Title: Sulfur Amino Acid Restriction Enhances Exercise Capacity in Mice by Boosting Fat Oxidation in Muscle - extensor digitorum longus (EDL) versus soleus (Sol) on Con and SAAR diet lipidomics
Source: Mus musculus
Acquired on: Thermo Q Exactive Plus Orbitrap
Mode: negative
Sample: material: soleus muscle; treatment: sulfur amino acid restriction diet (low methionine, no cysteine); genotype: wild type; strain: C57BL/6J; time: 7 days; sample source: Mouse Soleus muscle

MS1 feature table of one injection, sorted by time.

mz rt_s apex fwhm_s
480.310 502 5.0e5 10
251.129 502 2.6e5 10
331.228 502 2.5e5 30
530.302 502 2.0e5 13
339.054 502 1.1e5 7
569.223 502 1.1e5 8
718.353 502 1.0e5 11
634.125 502 8.6e4 13
557.321 502 8.0e4 8
540.331 502 7.7e4 11
392.248 502 7.4e4 11
478.093 502 7.3e4 28
279.163 502 6.9e4 20
277.166 503 4.9e5 8
224.028 503 3.5e5 10
390.269 503 3.4e5 11
497.093 503 2.1e5 10
423.348 503 1.8e5 13
240.059 503 1.1e5 8
553.876 503 1.0e5 35
636.122 503 8.6e4 13
241.057 503 8.4e4 7
555.427 503 6.8e4 77
299.223 505 4.8e5 13
489.260 505 4.1e5 11
411.348 505 2.2e5 13
413.328 505 1.6e5 17
541.411 505 9.6e4 35
365.306 505 8.5e4 21
351.173 505 8.4e4 11
555.288 505 6.8e4 11
490.018 506 2.0e5 8
427.343 506 1.8e5 24
357.208 506 1.6e5 8
492.015 506 1.4e5 8
341.306 507 3.3e5 11
341.213 507 2.5e5 10
453.359 507 1.9e5 24
411.179 507 1.2e5 8
421.333 507 1.1e5 26
